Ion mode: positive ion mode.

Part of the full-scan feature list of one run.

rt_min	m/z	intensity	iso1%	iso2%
3.51	341.133	7.1e0	-	-
3.52	236.927	5.1e0	-	-
3.53	113.969	5.5e1	-	-
3.53	114.077	1.5e1	-	-
3.55	117.091	3.7e1	-	-
3.55	139.028	1.1e1	-	-
3.58	156.974	7.1e0	-	-
3.59	112.008	1.4e1	-	-
3.60	608.116	6.7e1	-	-
3.60	339.098	4.2e0	-	-
3.61	436.177	9.4e1	-	-
3.64	141.967	3.8e1	-	-
3.64	145.940	1.3e1	-	-
3.65	115.964	1.3e1	-	-
3.66	177.058	7.0e1	-	-
3.67	112.957	1.3e1	-	-
3.68	186.950	1.9e1	-	-
3.68	110.016	1.1e1	-	-
3.69	113.965	5.6e1	-	-
3.71	744.214	1.7e1	-	-
3.71	100.508	1.1e1	-	-
3.72	111.021	3.3e1	-	-
3.72	580.108	8.1e0	-	-
3.74	130.970	5.3e1	-	-
3.75	114.073	1.4e1	-	-
3.75	128.955	6.0e1	-	-
3.75	155.000	1.4e1	-	-
3.75	112.975	6.5e0	-	-
3.75	446.267	5.1e0	-	-
3.76	113.968	6.0e1	-	-
3.77	406.169	9.5e1	-	-
3.79	607.617	8.0e1	115	-
3.79	338.556	3.6e1	-	-
3.79	724.060	3.5e1	-	-
3.79	338.055	1.0e1	-	-
3.80	680.076	8.7e1	-	-
3.80	609.127	4.0e1	-	-
3.81	675.111	3.3e1	-	-
3.81	114.078	1.1e1	-	-
3.82	115.977	1.3e1	-	-
3.85	186.961	2.6e1	-	-
3.86	636.064	2.0e1	-	-
3.86	683.068	1.3e1	-	-
3.86	1199.255	4.4e1	-	-
3.87	1183.254	5.1e1	-	-
3.87	1725.366	2.6e1	-	-
3.87	182.983	7.1e0	-	-
3.88	587.146	9.2e1	-	-
3.90	128.952	3.3e1	-	-
3.91	130.967	4.2e1	-	-
3.91	458.217	1.7e1	-	-
3.91	631.160	7.3e0	-	-
3.92	609.145	9.5e1	-	-
3.94	114.976	1.2e1	-	-
3.97	158.966	9.7e1	-	-
3.98	114.065	6.9e0	-	-
3.98	144.994	4.1e0	-	-
3.99	141.963	4.2e1	-	-
3.99	143.971	7.2e0	-	-
4.02	652.826	8.5e1	-	-
4.02	373.126	7.1e0	-	-
4.03	113.964	6.2e1	-	-
4.03	128.954	4.3e1	-	-
4.04	677.067	5.5e0	-	-
4.05	1151.303	9.6e1	-	-
4.06	1153.296	3.5e1	-	-
4.07	727.221	7.5e1	-	-
4.07	433.094	1.1e1	-	-
4.08	954.145	1.1e1	-	-
4.12	112.025	6.7e0	-	-
4.13	151.043	5.2e1	-	-
4.13	130.969	5.3e1	-	-
4.13	141.968	3.9e1	-	-
4.13	115.963	1.0e1	-	-
4.14	111.022	3.6e1	-	-
4.14	186.960	2.4e1	-	-
4.14	642.279	1.6e1	-	-
4.14	114.070	1.2e1	-	-
4.15	568.187	8.6e1	-	-
4.15	1184.223	4.3e1	-	-
4.16	1182.222	8.3e1	-	-
4.17	664.078	6.4e1	-	-
4.19	337.078	1.3e1	-	-
4.19	181.054	3.6e1	-	-
4.19	566.420	1.8e1	-	-
4.19	115.970	1.3e1	-	-
4.20	110.019	1.3e1	-	-
4.22	634.251	2.2e1	-	-
4.23	611.153	4.4e1	-	-
4.24	128.954	5.5e1	-	-
4.24	186.964	2.4e1	-	-
4.28	530.065	7.7e0	-	-
4.28	659.106	4.1e0	-	-
4.29	141.962	5.1e1	-	-
4.29	533.191	1.8e1	-	-
4.30	339.080	3.8e1	-	-
4.30	577.138	2.2e1	-	-
4.30	182.979	1.3e1	-	-
4.30	143.967	6.5e0	-	-
4.31	111.980	1.7e1	-	-
4.31	114.069	6.1e0	-	-
4.32	679.843	4.6e0	-	-
4.33	112.965	1.1e1	-	-
4.33	110.018	9.1e0	-	-
4.35	611.159	3.3e1	-	-
4.35	186.966	2.9e1	-	-
4.35	149.952	7.7e0	-	-
4.36	113.966	6.1e1	-	-
4.36	169.986	1.5e1	-	-
4.38	179.073	8.6e1	-	-
4.38	100.508	7.8e0	-	-
4.39	779.186	1.0e2	-	-
4.39	664.089	4.5e1	-	-
4.41	145.944	1.2e1	-	-
4.42	819.212	7.8e1	-	-
4.42	809.204	6.6e1	-	-
4.43	219.106	4.8e1	-	-
4.43	785.967	6.9e0	-	-
4.43	117.936	6.1e0	-	-
4.43	633.314	4.1e0	-	-
4.46	141.966	4.9e1	-	-
4.46	111.022	4.4e1	-	-
4.48	130.969	6.1e1	-	-
4.48	182.981	8.1e0	-	-
4.48	113.021	5.1e0	-	-
4.49	736.757	2.1e1	-	-
4.49	111.988	1.6e1	-	-
4.49	497.240	9.6e0	-	-
4.50	200.986	3.0e0	-	-
4.51	100.511	9.1e0	-	-
4.51	114.074	8.6e0	-	-
4.52	145.934	1.6e1	-	-
4.52	779.133	7.1e0	-	-
4.52	129.037	4.1e0	-	-
4.53	715.144	1.0e2	-	-
4.53	579.168	3.7e1	-	-
4.55	154.998	2.3e1	-	-
4.56	128.957	5.5e1	-	-
4.57	113.965	5.7e1	-	-
4.57	110.012	1.3e1	-	-
4.58	113.967	6.9e1	-	-
4.59	100.502	1.1e1	-	-
4.60	128.955	6.1e1	-	-
4.63	356.228	2.6e1	-	-
4.63	169.981	1.6e1	-	-
4.63	107.073	1.4e1	-	-
4.64	520.199	8.7e1	-	-
4.65	543.195	7.9e1	-	-
4.65	139.991	1.3e1	-	-
4.66	577.147	3.3e1	-	-
4.67	787.216	9.4e1	-	-
4.68	147.049	9.9e1	-	-
4.68	111.022	4.3e1	-	-
4.68	114.080	1.1e1	-	-
4.68	522.205	9.5e0	-	-
4.69	156.971	1.0e1	-	-
4.72	130.970	6.8e1	-	-
4.72	114.969	1.4e1	-	-
4.72	117.955	6.1e0	-	-
4.73	110.014	1.1e1	-	-
4.73	102.025	6.1e0	-	-
4.73	142.960	4.1e0	-	-
4.74	596.177	2.4e1	-	-
4.75	331.087	1.2e1	-	-
4.75	258.882	5.2e0	-	-
4.76	683.139	6.1e0	-	-
4.77	111.020	5.3e1	-	-
4.77	139.987	1.4e1	-	-
4.77	143.974	1.1e1	-	-
4.78	112.956	1.1e1	-	-
4.79	100.513	1.2e1	-	-
4.79	145.932	1.5e1	-	-
4.79	114.069	9.9e0	-	-
4.82	595.167	6.7e1	-	-
4.82	577.155	5.7e1	-	-
4.82	155.008	1.2e1	-	-
4.84	855.156	7.1e1	-	-
4.85	823.212	9.8e1	-	-
4.85	147.049	6.3e1	-	-
4.85	679.075	2.5e1	-	-
4.85	800.694	2.3e1	-	-
4.85	809.181	2.2e1	-	-
4.86	177.056	6.2e1	-	-
4.86	113.964	4.4e1	-	-
4.86	495.143	3.0e1	-	-
4.87	798.196	4.6e1	-	-
4.87	159.962	1.0e1	-	-
4.87	651.148	7.1e0	-	-
4.88	141.966	4.0e1	-	-
4.89	648.093	5.0e1	-	-
4.90	625.190	3.1e1	-	-
4.91	509.140	6.3e1	-	-
4.91	596.175	2.1e1	-	-
4.92	577.165	7.4e1	-	-
4.92	143.965	9.1e0	-	-
4.92	139.027	8.1e0	-	-
4.93	112.014	1.9e1	-	-
4.93	659.195	4.1e0	-	-
4.95	516.166	4.4e1	-	-
4.95	110.027	1.1e1	-	-
4.96	595.179	5.6e1	-	-
4.96	141.962	5.4e1	-	-
4.97	137.975	8.8e0	-	-
4.98	142.999	3.5e0	-	-
4.99	700.193	2.9e1	-	-
5.01	672.187	3.2e1	-	-
5.01	100.504	1.1e1	-	-
5.03	128.957	5.8e1	-	-
5.03	115.965	2.0e1	-	-
5.03	210.161	7.1e0	-	-
5.04	114.074	1.0e1	-	-
5.05	738.123	2.0e1	-	-
5.05	154.995	1.9e1	-	-
5.06	139.023	1.1e1	-	-
5.06	493.108	9.1e0	-	-
5.07	182.996	1.4e1	-	-
5.07	656.236	9.1e0	-	-
5.08	112.019	2.9e1	-	-
5.11	626.171	6.7e1	-	-
5.11	185.016	3.3e0	-	-
5.12	447.182	1.3e1	-	-
5.12	113.966	6.7e1	-	-
5.12	186.966	3.8e1	-	-
5.12	165.993	7.1e0	-	-
5.14	128.953	5.9e1	-	-
5.14	802.200	3.0e1	-	-
5.14	111.980	1.7e1	-	-
5.14	533.162	1.0e1	-	-
5.14	102.096	7.2e0	-	-
5.14	131.963	5.1e0	-	-
5.15	111.022	5.4e1	-	-
5.15	100.510	1.2e1	-	-
5.17	141.965	4.6e1	-	-
5.17	320.005	4.1e0	-	-
5.17	391.317	4.1e0	-	-
5.18	115.969	1.8e1	-	-
5.19	114.975	1.7e1	-	-
5.19	143.960	7.4e0	-	-
5.19	303.874	5.1e0	-	-
5.20	111.514	8.1e0	-	-
5.21	186.963	3.9e1	-	-
5.22	327.110	9.1e0	-	-
5.22	100.503	8.1e0	-	-
5.23	128.953	5.3e1	-	-
5.23	743.286	6.6e0	-	-
5.24	105.033	1.8e1	-	-
5.26	863.143	9.2e0	-	-
5.27	115.966	1.3e1	-	-
5.28	843.176	2.0e1	-	-
5.29	593.057	2.4e1	-	-
5.30	898.121	1.1e1	-	-
5.33	141.960	5.7e1	-	-
5.34	844.163	7.6e0	-	-
5.34	184.996	7.1e0	-	-
5.34	388.155	4.1e0	-	-
5.34	113.971	6.3e1	-	-
5.34	799.193	5.0e1	-	-
5.34	139.989	1.3e1	-	-
5.37	130.970	6.6e1	-	-
5.38	143.966	1.1e1	-	-
5.38	111.519	7.1e0	-	-
5.39	836.270	1.2e1	-	-
5.39	114.076	9.1e0	-	-
5.39	816.240	1.3e1	-	-
5.40	112.970	9.1e0	-	-
5.41	285.082	3.0e0	-	-
5.43	137.982	6.7e0	-	-
5.44	102.092	1.3e1	-	-
5.45	685.203	8.1e0	-	-
5.45	839.305	3.0e0	-	-
5.45	659.212	5.8e1	-	-
5.45	720.212	2.1e1	-	-
5.46	112.513	5.1e0	-	-
5.47	182.985	2.1e1	-	-
5.48	113.967	7.6e1	-	-
5.49	114.983	1.2e1	-	-
5.50	744.217	7.6e1	-	-
5.50	149.962	1.0e1	-	-
5.50	849.199	4.1e0	-	-
5.51	111.987	2.3e1	-	-
5.51	110.019	1.4e1	-	-
5.52	755.261	5.7e1	-	-
5.52	772.207	1.6e1	-	-
5.53	761.228	1.6e1	-	-
5.53	156.971	8.9e0	-	-
5.54	715.214	2.8e1	-	-
5.55	711.194	3.4e1	-	-
5.55	746.195	2.4e1	-	-
5.56	111.975	1.9e1	-	-
5.56	100.510	1.4e1	-	-
5.57	801.243	5.8e1	-	-
5.57	597.137	2.0e1	-	-
5.57	184.984	1.3e1	-	-
5.57	157.998	5.1e0	-	-
5.58	115.964	2.1e1	-	-
5.59	128.955	7.7e1	-	-
5.61	141.965	5.3e1	-	-
5.61	760.176	5.1e0	-	-
5.62	149.034	8.1e0	-	-
5.62	171.157	6.1e0	-	-
5.63	110.021	2.5e1	-	-
5.64	129.048	5.1e0	-	-
5.67	169.983	2.2e1	-	-
5.67	769.178	4.1e0	-	-
5.67	184.985	7.9e0	-	-
5.68	177.061	9.1e0	-	-
5.69	567.181	6.8e1	-	-
5.69	111.985	2.4e1	-	-
5.69	114.077	1.2e1	-	-
5.70	457.209	4.1e0	-	-
5.71	102.095	8.0e0	-	-
5.72	711.206	3.3e1	-	-
5.72	712.166	8.1e0	-	-
5.73	637.145	7.1e0	-	-
5.77	130.971	8.1e1	-	-
5.77	129.959	5.1e0	-	-
5.78	100.508	1.4e1	-	-
5.78	153.133	4.1e0	-	-
5.78	580.158	2.2e1	-	-
5.78	114.968	1.5e1	-	-
5.79	112.020	2.0e1	-	-
5.79	182.975	1.3e1	-	-
5.80	113.011	5.1e0	-	-
5.81	579.148	9.8e1	-	-
5.81	159.969	1.4e1	-	-
5.83	169.977	1.2e1	-	-
5.83	114.072	1.1e1	-	-
5.83	171.995	1.9e1	-	-
5.85	110.019	2.2e1	-	-
5.87	115.963	2.0e1	-	-
5.87	149.956	1.6e1	-	-
5.91	121.032	1.9e1	-	-
5.91	689.233	1.8e1	-	-
5.92	169.986	1.5e1	-	-
5.92	1137.687	1.2e1	-	-
5.93	114.974	1.5e1	-	-
5.93	1482.435	1.4e1	-	-
5.95	1468.342	1.2e1	-	-
5.97	185.007	8.1e0	-	-
6.00	117.963	1.1e1	-	-
6.00	110.022	2.0e1	-	-
6.00	156.970	8.1e0	-	-
6.00	155.978	4.1e0	-	-
6.02	145.931	1.2e1	-	-
6.02	100.504	9.1e0	-	-
6.03	114.073	8.1e0	-	-
6.05	469.120	4.3e1	-	-
6.05	115.964	2.2e1	-	-
6.05	699.206	7.7e1	-	-
6.05	139.989	1.4e1	-	-
6.06	182.971	1.2e1	-	-
6.09	527.145	1.5e1	-	-
6.10	143.973	1.7e1	-	-
6.11	169.990	2.0e1	-	-
6.11	111.517	9.1e0	-	-
6.11	117.962	7.1e0	-	-
6.11	671.185	1.9e1	-	-
6.11	331.082	1.8e1	-	-
6.11	1463.585	1.0e1	-	-
6.12	126.960	1.1e1	-	-
6.12	691.240	1.1e1	-	-
6.13	689.218	1.0e2	41	-
6.13	154.983	1.2e1	-	-
6.13	1310.269	8.1e0	-	-
6.14	1502.403	4.1e0	-	-
6.16	159.968	1.2e1	-	-
6.16	127.970	5.1e0	-	-
6.16	100.507	1.6e1	-	-
6.17	241.892	1.3e1	-	-
6.17	1491.161	3.0e0	-	-
6.21	342.317	1.2e1	-	-
6.22	111.525	9.1e0	-	-
6.22	172.004	2.0e1	-	-
6.22	149.980	9.8e0	-	-
6.22	158.008	9.1e0	-	-
6.23	154.994	2.5e1	-	-
6.23	166.001	5.1e0	-	-
6.24	141.967	6.6e1	-	-
6.25	113.967	8.0e1	-	-
6.25	141.962	4.9e1	-	-
6.25	139.957	5.1e0	-	-
6.26	143.967	1.0e1	-	-
6.27	1461.558	3.2e1	-	-
6.28	163.108	7.1e0	-	-
6.28	112.525	5.4e0	-	-
6.29	509.149	1.6e1	-	-
6.29	117.960	1.0e1	-	-
6.30	111.021	8.4e1	-	-
6.30	186.961	5.0e1	-	-
6.31	430.130	2.9e1	-	-
6.31	149.954	1.7e1	-	-
6.32	115.965	1.7e1	-	-
6.32	139.998	1.1e1	-	-
6.32	303.889	6.1e0	-	-
6.32	399.196	2.0e1	-	-
6.33	128.953	6.3e1	-	-
6.35	145.941	1.6e1	-	-
6.36	128.957	7.7e1	-	-
6.37	143.966	1.4e1	-	-
6.37	114.981	1.1e1	-	-
